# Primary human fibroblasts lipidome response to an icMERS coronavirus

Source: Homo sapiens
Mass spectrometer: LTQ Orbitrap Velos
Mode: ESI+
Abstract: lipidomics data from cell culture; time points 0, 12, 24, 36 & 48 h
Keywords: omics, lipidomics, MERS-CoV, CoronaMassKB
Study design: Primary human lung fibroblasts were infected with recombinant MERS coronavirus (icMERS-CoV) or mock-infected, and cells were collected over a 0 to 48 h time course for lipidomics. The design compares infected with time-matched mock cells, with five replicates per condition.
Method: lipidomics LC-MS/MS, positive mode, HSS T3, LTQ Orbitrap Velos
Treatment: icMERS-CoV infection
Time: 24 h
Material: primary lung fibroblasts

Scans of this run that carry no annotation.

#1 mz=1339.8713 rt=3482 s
-----
760.8156 (100)
787.9753 (63)
1322.1954 (59)
1057.6198 (53)
1136.1025 (49)
788.7440 (44)
1119.1427 (30)
786.8279 (30)
771.7010 (29)
1339.8862 (28)
1265.6221 (26)
974.9630 (25)
956.8207 (18)
1178.0433 (17)
-----

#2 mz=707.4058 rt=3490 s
-----
351.3502 (100)
183.9979 (60)
690.2977 (56)
321.9891 (35)
333.3368 (30)
184.9936 (4)
688.6148 (4)
566.6428 (2)
-----

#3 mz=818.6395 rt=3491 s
-----
633.6743 (100)
184.0287 (41)
760.7160 (24)
677.5135 (22)
759.6813 (21)
775.6906 (15)
504.4785 (7)
800.8298 (4)
505.4885 (3)
695.6348 (3)
552.5928 (3)
675.9759 (2)
635.6501 (2)
-----

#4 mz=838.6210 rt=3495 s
-----
183.9845 (100)
184.9871 (23)
715.5768 (15)
653.6914 (12)
186.0009 (9)
391.2423 (5)
779.7608 (5)
262.0654 (5)
791.5964 (5)
761.5849 (3)
778.8047 (2)
756.7449 (2)
-----

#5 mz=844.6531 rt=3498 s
-----
659.6810 (100)
786.6984 (67)
785.6282 (12)
184.0646 (10)
826.8030 (4)
721.5339 (4)
682.8680 (3)
801.6422 (2)
703.6666 (2)
784.7759 (2)
746.6906 (2)
-----

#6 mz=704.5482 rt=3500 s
-----
184.0732 (100)
340.2925 (23)
341.2955 (16)
339.2892 (14)
185.0768 (4)
267.2866 (3)
365.2638 (3)
124.9995 (3)
314.2764 (3)
266.2842 (2)
364.2617 (2)
-----

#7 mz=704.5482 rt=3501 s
-----
365.3030 (100)
364.3136 (75)
366.3052 (53)
686.6603 (32)
340.3409 (26)
341.3615 (17)
339.3342 (17)
391.3677 (13)
563.6097 (12)
184.0262 (12)
685.7143 (10)
392.3756 (9)
390.3230 (8)
393.4017 (3)
-----

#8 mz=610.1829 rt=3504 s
-----
355.0705 (100)
221.0847 (34)
285.0100 (32)
281.0515 (21)
149.0451 (19)
299.0622 (18)
400.9852 (17)
239.0953 (12)
266.9994 (11)
415.0374 (10)
418.9957 (7)
344.9772 (6)
147.0659 (3)
326.9664 (3)
-----

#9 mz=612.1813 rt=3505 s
-----
357.0679 (100)
355.0704 (62)
356.0708 (41)
221.0845 (38)
285.0098 (29)
149.0450 (28)
287.0069 (22)
402.9828 (21)
281.0513 (18)
299.0619 (16)
223.0811 (15)
283.0486 (14)
239.0951 (14)
301.0591 (13)
-----

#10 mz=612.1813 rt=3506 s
-----
357.0956 (100)
355.1998 (77)
356.1608 (68)
579.2175 (8)
221.1061 (5)
373.1432 (5)
281.0763 (5)
372.1473 (4)
371.1383 (4)
595.2097 (3)
283.0706 (3)
578.2421 (3)
282.0750 (3)
222.0926 (2)
-----

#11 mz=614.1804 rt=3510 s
-----
357.0677 (100)
359.0656 (54)
358.0679 (48)
356.0706 (31)
287.0068 (25)
221.0845 (25)
223.0808 (23)
355.0700 (23)
149.0449 (21)
283.0482 (18)
301.0593 (15)
285.0096 (13)
222.0850 (13)
404.9805 (13)
-----

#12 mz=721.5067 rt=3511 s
-----
183.9976 (100)
663.5284 (60)
580.7164 (37)
185.0596 (17)
607.3661 (13)
704.8000 (12)
703.6902 (10)
579.7643 (8)
578.6700 (6)
599.6931 (6)
598.6632 (6)
597.6150 (5)
186.1200 (5)
664.5894 (4)
-----

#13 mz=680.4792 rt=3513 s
-----
663.6829 (100)
539.6566 (23)
662.9800 (18)
623.0363 (4)
193.2476 (3)
441.6897 (3)
624.7590 (3)
561.7644 (3)
630.4850 (3)
537.6465 (3)
437.5007 (3)
583.7474 (3)
608.5922 (2)
623.9246 (2)
-----

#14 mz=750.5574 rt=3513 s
-----
184.0731 (100)
707.4978 (29)
185.0768 (23)
387.2889 (19)
164.0081 (15)
186.0774 (11)
609.5248 (10)
361.2733 (8)
587.5385 (8)
146.9815 (7)
626.5225 (7)
120.9663 (7)
359.2567 (6)
441.2394 (5)
-----

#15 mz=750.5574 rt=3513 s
-----
707.6011 (100)
184.0575 (76)
625.6549 (48)
364.2491 (44)
390.3286 (38)
626.6836 (30)
663.5824 (20)
392.3691 (18)
387.2973 (14)
185.0071 (14)
609.6007 (14)
412.2819 (13)
361.3301 (11)
732.7228 (11)
-----

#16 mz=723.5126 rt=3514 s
-----
599.5693 (100)
664.5664 (42)
663.5172 (12)
705.9818 (6)
577.6725 (5)
608.5884 (3)
266.3186 (3)
184.1329 (3)
-----

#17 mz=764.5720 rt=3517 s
-----
102.1275 (100)
184.0732 (36)
264.2684 (13)
185.0767 (12)
186.0776 (11)
387.2887 (5)
236.2369 (4)
187.0809 (3)
-----

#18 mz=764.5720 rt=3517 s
-----
378.3045 (100)
184.0075 (80)
584.6676 (65)
185.0730 (36)
387.4570 (34)
264.3036 (31)
186.0138 (26)
602.6556 (15)
746.7022 (13)
579.6622 (13)
664.6619 (12)
586.7238 (10)
665.6427 (9)
623.6761 (8)
-----

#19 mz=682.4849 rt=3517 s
-----
665.6125 (100)
664.5765 (22)
584.6531 (20)
562.6697 (13)
646.9179 (10)
478.4954 (7)
249.0188 (6)
528.6716 (6)
622.6226 (5)
389.3418 (4)
542.7689 (4)
420.1352 (4)
569.3904 (4)
631.5318 (3)
-----

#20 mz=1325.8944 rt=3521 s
-----
663.4975 (100)
607.4502 (34)
495.3083 (30)
551.3928 (28)
439.2491 (8)
664.1012 (4)
383.1525 (2)
-----

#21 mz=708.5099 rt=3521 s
-----
496.2694 (100)
495.2660 (46)
552.3320 (44)
440.2066 (20)
439.2041 (14)
551.3246 (13)
608.3961 (8)
383.1349 (4)
-----

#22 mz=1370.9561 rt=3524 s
-----
786.8512 (100)
787.8654 (58)
784.6906 (17)
1352.1091 (16)
502.4731 (12)
1087.9950 (12)
1045.1830 (12)
1354.5366 (10)
762.6223 (9)
1179.2771 (6)
707.7112 (5)
1170.8867 (4)
-----

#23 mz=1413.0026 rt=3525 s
-----
1213.0020 (100)
1048.0093 (93)
1347.7345 (92)
1049.0576 (75)
1208.8911 (74)
478.5176 (61)
1395.9801 (57)
1375.2550 (53)
910.5405 (50)
1378.7264 (46)
1209.9757 (35)
1377.4979 (28)
1176.8650 (23)
1226.0704 (20)
-----

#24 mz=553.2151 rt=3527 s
-----
497.2719 (100)
496.2695 (48)
441.2091 (37)
440.2069 (23)
221.0853 (9)
223.0813 (8)
222.0840 (7)
439.2030 (5)
384.1413 (5)
385.1449 (5)
226.0431 (4)
225.0426 (4)
495.2678 (3)
149.0441 (3)
-----

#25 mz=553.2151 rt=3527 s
-----
496.3720 (100)
536.1942 (58)
497.3586 (42)
495.4050 (13)
372.1808 (11)
446.2063 (10)
221.0906 (8)
371.1995 (7)
222.0789 (7)
535.0088 (7)
223.0634 (6)
370.2164 (6)
445.2747 (5)
297.1253 (5)
-----

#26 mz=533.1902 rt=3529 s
-----
515.6719 (100)
221.1037 (44)
369.2086 (40)
265.3124 (34)
516.4552 (28)
514.5629 (25)
443.3191 (24)
475.5137 (18)
264.2614 (16)
295.1612 (15)
238.9509 (13)
525.0294 (13)
517.1270 (12)
487.7013 (10)
-----

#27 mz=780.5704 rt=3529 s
-----
393.3383 (100)
392.3625 (83)
639.6901 (66)
394.3312 (48)
388.3419 (45)
762.6978 (26)
389.3480 (26)
387.3508 (26)
721.6129 (13)
761.6798 (10)
365.3129 (8)
638.7527 (7)
390.3915 (7)
391.4024 (7)
-----

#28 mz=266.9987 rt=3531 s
-----
224.9787 (100)
223.9780 (23)
-----

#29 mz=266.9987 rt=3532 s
-----
249.2241 (100)
169.1621 (23)
151.1860 (17)
207.1119 (15)
239.2556 (12)
155.0540 (11)
224.0365 (9)
123.0214 (9)
203.2392 (8)
248.0721 (8)
125.0895 (7)
225.1701 (7)
206.0890 (7)
193.0121 (6)
-----

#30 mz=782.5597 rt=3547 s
-----
184.0734 (100)
146.9818 (38)
577.5187 (11)
124.9998 (7)
599.5008 (7)
95.0853 (2)
-----

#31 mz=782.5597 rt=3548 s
-----
723.5580 (100)
599.6223 (20)
184.0023 (11)
641.6649 (4)
-----

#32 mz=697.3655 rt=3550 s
-----
323.3264 (100)
680.4175 (53)
340.0310 (26)
305.3327 (19)
679.7098 (16)
678.4807 (2)
-----

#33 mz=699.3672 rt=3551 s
-----
682.2485 (100)
323.3321 (52)
325.3694 (28)
324.3591 (21)
342.0387 (20)
305.3770 (11)
307.2520 (9)
339.9826 (9)
341.0177 (6)
680.4781 (6)
306.2688 (4)
-----

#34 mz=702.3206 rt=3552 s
-----
364.2945 (100)
339.3414 (24)
684.6526 (19)
390.3062 (17)
392.3498 (15)
311.3336 (3)
685.6775 (2)
-----

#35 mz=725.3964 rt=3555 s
-----
600.6837 (100)
627.6954 (100)
681.7039 (90)
666.6327 (74)
364.2949 (66)
682.7045 (64)
601.7027 (45)
365.3427 (34)
605.6537 (24)
707.6865 (24)
362.3231 (18)
361.3807 (18)
386.2802 (12)
599.7073 (10)
-----

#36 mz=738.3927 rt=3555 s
-----
184.0735 (100)
186.0774 (46)
185.0769 (38)
695.4976 (37)
164.0079 (34)
146.9814 (28)
592.5383 (19)
361.2731 (16)
597.5318 (12)
120.9659 (12)
575.5505 (9)
187.0806 (8)
302.6847 (7)
181.1975 (7)
-----

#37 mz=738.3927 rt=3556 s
-----
695.5983 (100)
378.2813 (91)
614.6199 (73)
679.5784 (36)
184.0569 (26)
720.5739 (23)
613.6931 (21)
361.3997 (19)
400.4017 (11)
663.6831 (11)
597.6828 (10)
185.0320 (9)
482.6638 (7)
186.1153 (7)
-----

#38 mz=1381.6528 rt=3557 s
-----
1015.9663 (100)
1178.0024 (51)
1014.9467 (45)
1178.9944 (24)
1017.0914 (15)
1364.3446 (15)
813.9608 (15)
1225.4753 (14)
808.9176 (12)
996.7615 (10)
931.0812 (10)
818.9562 (9)
770.7770 (9)
713.3644 (8)
-----

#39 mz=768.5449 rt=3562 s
-----
184.0735 (100)
627.5320 (83)
605.5507 (76)
164.0084 (74)
120.9661 (39)
725.5091 (18)
441.2378 (8)
628.5374 (7)
341.3051 (7)
606.5538 (7)
768.5501 (4)
645.5425 (3)
443.2535 (3)
145.9979 (3)
-----

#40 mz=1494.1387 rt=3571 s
-----
606.6489 (100)
760.5955 (89)
734.7483 (75)
605.7002 (60)
607.6990 (57)
747.8153 (42)
746.6385 (38)
748.8105 (30)
775.8400 (19)
733.8657 (17)
719.7440 (16)
1435.1425 (14)
943.8317 (11)
761.5555 (11)
-----

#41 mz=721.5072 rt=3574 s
-----
184.0733 (100)
371.0467 (65)
185.0770 (20)
580.5377 (14)
186.0778 (8)
95.0851 (2)
-----

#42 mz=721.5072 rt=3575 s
-----
371.1074 (100)
580.6432 (70)
184.0004 (41)
185.0101 (9)
579.6589 (7)
186.0843 (4)
597.5834 (3)
-----

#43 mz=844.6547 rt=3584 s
-----
659.6800 (100)
785.6569 (24)
786.7004 (12)
184.0014 (10)
784.6242 (6)
703.7941 (5)
801.7033 (4)
826.6703 (3)
658.7953 (3)
721.7086 (2)
-----

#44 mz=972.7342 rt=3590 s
-----
954.7885 (100)
630.6568 (67)
648.7162 (9)
792.8045 (4)
810.7601 (4)
913.9401 (3)
891.8555 (3)
264.1747 (2)
-----

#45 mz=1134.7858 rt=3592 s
-----
1116.8479 (100)
971.8331 (92)
630.6865 (89)
972.8040 (63)
954.9000 (16)
792.8511 (16)
971.1563 (11)
973.9143 (10)
1118.0341 (9)
648.5859 (7)
566.7115 (6)
810.9161 (6)
-----

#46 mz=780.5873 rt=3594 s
-----
639.6774 (100)
393.3411 (34)
392.3413 (25)
394.3361 (16)
388.3575 (12)
762.6799 (10)
390.3502 (10)
389.3668 (7)
599.7209 (7)
387.3570 (7)
721.6054 (6)
391.3913 (4)
264.3214 (3)
600.7192 (3)
-----

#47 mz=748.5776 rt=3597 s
-----
607.6860 (100)
184.0207 (26)
606.7637 (20)
605.7425 (10)
-----

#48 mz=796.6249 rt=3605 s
-----
655.6614 (100)
184.0047 (73)
737.5792 (52)
613.6273 (10)
184.9942 (4)
-----

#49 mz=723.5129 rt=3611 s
-----
184.0733 (100)
185.0768 (31)
146.9817 (19)
186.0775 (19)
599.4977 (12)
598.5536 (9)
577.5186 (9)
-----

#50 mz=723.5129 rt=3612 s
-----
599.5589 (100)
184.0059 (52)
598.6252 (29)
184.9977 (18)
186.0676 (12)
705.8293 (10)
706.4882 (9)
664.6216 (8)
577.6354 (8)
625.6277 (4)
665.5929 (3)
678.6068 (3)
600.6149 (2)
-----

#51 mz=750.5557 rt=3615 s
-----
184.0734 (100)
185.0769 (28)
186.0776 (11)
146.9819 (4)
626.5156 (4)
707.4990 (3)
-----

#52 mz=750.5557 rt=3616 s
-----
183.9949 (100)
626.6874 (88)
609.6646 (76)
364.2886 (70)
390.3344 (60)
707.6282 (37)
732.6681 (28)
607.7415 (28)
184.9985 (27)
387.3370 (27)
361.3342 (19)
392.3138 (18)
608.6789 (17)
185.9903 (15)
-----

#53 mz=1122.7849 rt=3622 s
-----
1104.9204 (100)
618.7894 (61)
942.8478 (17)
960.8767 (14)
780.8679 (7)
636.7767 (6)
600.7953 (4)
798.9481 (4)
959.8220 (2)
264.2981 (2)
-----

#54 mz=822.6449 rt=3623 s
-----
681.7333 (100)
184.0411 (41)
763.6521 (40)
639.7690 (8)
184.9811 (4)
-----

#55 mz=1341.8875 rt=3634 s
-----
1324.0244 (100)
774.9073 (49)
958.8873 (40)
633.9063 (38)
1120.9368 (33)
797.6596 (31)
972.4680 (21)
1138.9359 (19)
1180.0583 (19)
1119.9015 (17)
1280.5743 (16)
811.5686 (14)
590.7078 (13)
1015.3807 (12)
-----

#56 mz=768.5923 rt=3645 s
-----
709.5150 (100)
184.0736 (45)
563.5404 (34)
768.5879 (32)
627.5326 (19)
146.9819 (19)
585.5231 (16)
164.0085 (9)
605.5505 (6)
341.3055 (4)
725.5086 (4)
120.9661 (3)
710.5183 (2)
-----

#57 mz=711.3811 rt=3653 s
-----
337.3801 (100)
694.2386 (62)
564.7093 (45)
586.6512 (37)
340.0149 (25)
565.7244 (18)
587.5941 (15)
692.8594 (8)
666.6202 (6)
585.8475 (5)
564.0297 (4)
655.6513 (4)
665.7568 (3)
223.2713 (2)
-----

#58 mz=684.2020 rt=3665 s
-----
341.0180 (100)
359.0288 (98)
355.0705 (68)
221.0846 (48)
149.0450 (36)
225.0433 (36)
429.0889 (35)
285.0099 (27)
281.0514 (19)
239.0952 (19)
400.9852 (18)
299.0621 (17)
266.9992 (8)
475.0035 (8)
-----

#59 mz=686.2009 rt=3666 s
-----
431.0871 (100)
357.0676 (80)
343.0156 (79)
361.0261 (78)
341.0176 (78)
355.0702 (76)
359.0285 (76)
221.0844 (66)
429.0882 (49)
360.0290 (48)
356.0706 (46)
342.0180 (44)
149.0449 (42)
430.0896 (41)
-----

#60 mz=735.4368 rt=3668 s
-----
184.0118 (100)
380.4064 (77)
719.5303 (30)
362.4188 (28)
379.3588 (26)
185.0244 (22)
321.9927 (19)
611.6844 (11)
589.7515 (11)
361.3284 (11)
718.8510 (10)
612.7365 (9)
590.6908 (8)
323.0507 (6)
-----

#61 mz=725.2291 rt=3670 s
-----
601.6429 (100)
364.3009 (51)
666.6879 (43)
600.7228 (35)
361.4295 (16)
707.7385 (15)
365.3055 (11)
627.7386 (11)
706.7156 (9)
579.6637 (9)
681.6620 (9)
184.1562 (8)
599.6074 (7)
186.1485 (7)
-----

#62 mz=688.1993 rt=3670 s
-----
361.0260 (100)
343.0154 (96)
357.0677 (68)
149.0448 (44)
362.0264 (41)
344.0154 (41)
221.0843 (40)
431.0868 (38)
360.0291 (37)
345.0139 (36)
342.0179 (33)
363.0240 (33)
341.0174 (31)
223.0803 (30)
-----

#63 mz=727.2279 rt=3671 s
-----
683.5823 (100)
602.7234 (49)
684.6074 (35)
709.9238 (31)
667.6190 (31)
603.5386 (29)
668.7646 (25)
708.8956 (12)
586.6979 (11)
414.4457 (9)
580.6967 (8)
601.4212 (7)
669.5112 (6)
433.4703 (6)
-----

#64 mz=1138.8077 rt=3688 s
-----
1121.0156 (100)
634.7891 (29)
633.7877 (26)
632.8683 (14)
958.9141 (11)
977.0114 (10)
652.7785 (7)
796.8938 (7)
651.8028 (6)
976.3316 (5)
958.1019 (4)
616.7648 (2)
957.0938 (2)
-----

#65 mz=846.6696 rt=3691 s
-----
661.7450 (100)
788.8353 (49)
787.6931 (45)
184.0248 (20)
705.7341 (14)
803.7170 (13)
723.7189 (6)
829.0110 (5)
786.8007 (4)
464.4233 (4)
659.8150 (2)
662.5626 (2)
660.7676 (2)
399.2979 (2)
-----

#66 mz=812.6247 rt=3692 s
-----
184.0285 (100)
752.6840 (88)
753.6674 (28)
628.6633 (16)
751.8598 (10)
793.8058 (8)
794.8067 (8)
184.9659 (5)
629.6591 (5)
627.6769 (4)
671.7812 (2)
-----

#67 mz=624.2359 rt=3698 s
-----
221.0845 (100)
225.0431 (65)
149.0449 (39)
239.0951 (39)
295.1032 (37)
281.0513 (29)
299.0619 (24)
207.0325 (13)
369.1220 (12)
355.0703 (8)
147.0657 (7)
167.0555 (7)
209.0118 (4)
313.1137 (4)
-----

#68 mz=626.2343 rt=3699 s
-----
221.0845 (100)
225.0432 (70)
149.0449 (55)
223.0810 (40)
239.0951 (40)
295.1031 (28)
227.0393 (28)
222.0851 (27)
297.1007 (20)
281.0513 (19)
299.0620 (19)
226.0436 (18)
283.0485 (16)
241.0917 (16)
-----

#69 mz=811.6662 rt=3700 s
-----
751.7072 (100)
752.6781 (63)
184.0421 (36)
627.7243 (16)
628.7115 (12)
793.8235 (7)
-----

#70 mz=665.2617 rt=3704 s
-----
609.5505 (100)
648.6916 (46)
608.6224 (43)
647.7380 (27)
646.7339 (20)
343.4054 (14)
553.4391 (13)
552.4987 (10)
630.7677 (9)
344.3783 (8)
607.6274 (7)
566.6897 (6)
341.3845 (4)
630.0652 (4)
-----

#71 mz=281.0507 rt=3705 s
-----
263.2733 (100)
267.0844 (51)
220.9477 (36)
235.2289 (19)
140.9361 (15)
223.0833 (15)
264.3155 (13)
265.1379 (10)
253.2731 (10)
207.1479 (8)
169.1068 (8)
211.2683 (6)
137.0517 (6)
181.2151 (6)
-----

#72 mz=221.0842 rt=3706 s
-----
73.0254 (100)
203.2149 (64)
175.1176 (24)
205.1254 (24)
149.1154 (15)
207.0112 (15)
119.0484 (14)
209.0403 (13)
165.0413 (10)
118.1314 (8)
191.1154 (8)
117.1016 (6)
163.2134 (6)
124.1336 (4)
-----

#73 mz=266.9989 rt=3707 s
-----
249.2202 (100)
221.2440 (33)
231.2391 (24)
165.1644 (15)
203.1730 (14)
225.0922 (13)
169.2169 (13)
209.1301 (12)
193.0652 (11)
138.1001 (10)
213.2679 (8)
151.0825 (7)
211.2514 (7)
224.1293 (6)
-----

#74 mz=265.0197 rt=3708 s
-----
265.0197 (100)
222.9766 (19)
223.9780 (14)
224.9789 (2)
247.2399 (1)
249.9968 (1)
180.0398 (1)
-----

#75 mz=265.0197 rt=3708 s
-----
247.3104 (100)
133.1588 (24)
132.1379 (13)
246.3125 (13)
206.0898 (13)
145.1433 (12)
223.1323 (12)
177.1482 (11)
123.1231 (10)
97.0790 (9)
219.2549 (9)
130.9915 (7)
81.0975 (6)
137.1196 (6)
-----

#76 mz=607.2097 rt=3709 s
-----
551.4988 (100)
588.7210 (22)
589.6747 (14)
495.4464 (10)
266.2936 (6)
267.3293 (4)
550.2718 (3)
368.7241 (3)
548.5147 (3)
295.2079 (3)
552.3117 (2)
590.6868 (2)
323.3942 (2)
544.9386 (2)
-----

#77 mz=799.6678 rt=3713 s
-----
184.0494 (100)
658.7127 (22)
781.7601 (20)
185.0374 (4)
657.7319 (4)
739.7665 (3)
-----

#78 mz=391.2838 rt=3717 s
-----
148.9626 (100)
279.1444 (93)
113.0100 (28)
166.9873 (22)
261.0399 (16)
71.0803 (11)
294.3263 (8)
373.4561 (4)
278.2566 (3)
-----

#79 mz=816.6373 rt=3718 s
-----
183.9859 (100)
757.5977 (29)
184.9875 (26)
631.6489 (13)
185.9981 (6)
798.7250 (6)
773.6802 (3)
-----

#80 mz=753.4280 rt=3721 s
-----
709.6246 (100)
628.6650 (70)
710.6281 (58)
392.3646 (44)
629.6736 (33)
393.3574 (32)
414.3445 (15)
735.7274 (12)
361.3076 (11)
362.3804 (8)
694.6434 (8)
612.6699 (8)
734.6740 (7)
627.8600 (7)
-----

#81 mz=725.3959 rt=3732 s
-----
351.4068 (100)
708.3618 (48)
333.3971 (26)
340.0278 (23)
707.3283 (4)
-----

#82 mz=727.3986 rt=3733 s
-----
351.3374 (100)
710.4229 (81)
353.3947 (50)
352.3789 (42)
333.3872 (27)
340.0127 (24)
342.0059 (23)
709.3701 (19)
334.3367 (13)
707.9866 (8)
341.0273 (8)
181.1308 (6)
454.5246 (5)
453.4769 (5)
-----

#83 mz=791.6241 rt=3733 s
-----
184.0734 (100)
185.0769 (31)
186.0776 (18)
124.9997 (3)
-----

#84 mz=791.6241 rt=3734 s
-----
183.9930 (100)
185.0138 (29)
186.0050 (16)
748.7169 (2)
-----

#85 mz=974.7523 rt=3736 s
-----
956.8507 (100)
632.7202 (70)
650.7225 (11)
794.8115 (5)
812.7839 (4)
614.7007 (4)
633.3593 (3)
-----

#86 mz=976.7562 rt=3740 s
-----
958.8091 (100)
634.7899 (36)
633.7693 (21)
632.7639 (12)
652.8571 (4)
814.6832 (3)
651.7148 (3)
796.7547 (3)
959.9821 (2)
916.8071 (2)
-----

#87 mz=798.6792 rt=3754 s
-----
183.9660 (100)
657.6452 (77)
780.7740 (47)
739.5979 (29)
618.7593 (16)
184.9530 (13)
755.6023 (10)
738.6534 (10)
656.7767 (10)
754.6323 (8)
615.7040 (5)
186.0689 (4)
613.6785 (4)
591.6700 (3)
-----

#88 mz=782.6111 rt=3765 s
-----
391.3205 (100)
184.0734 (68)
146.9818 (33)
599.4994 (24)
392.2921 (18)
577.5170 (16)
294.3154 (12)
95.0852 (9)
419.3520 (7)
723.4896 (5)
109.1011 (5)
121.1011 (4)
135.1168 (4)
93.0696 (3)
-----

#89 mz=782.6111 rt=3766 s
-----
392.3094 (100)
723.5944 (50)
391.3882 (39)
641.6365 (26)
764.7021 (14)
599.5932 (10)
364.2931 (6)
722.8187 (5)
183.9725 (5)
390.3574 (4)
393.2687 (4)
420.3333 (3)
419.4029 (3)
294.2888 (2)
-----

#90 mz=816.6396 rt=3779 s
-----
183.9698 (100)
184.9724 (28)
757.6539 (25)
631.6570 (18)
798.8596 (11)
185.9730 (11)
773.6132 (9)
756.7700 (3)
675.6193 (2)
799.7551 (2)
-----

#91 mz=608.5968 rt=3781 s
-----
496.2695 (100)
608.6040 (65)
440.2067 (26)
495.2697 (26)
352.3933 (24)
552.3347 (22)
296.3293 (20)
253.2142 (16)
439.2013 (13)
309.2781 (11)
281.2473 (11)
95.0853 (10)
590.6107 (9)
222.9731 (8)
-----
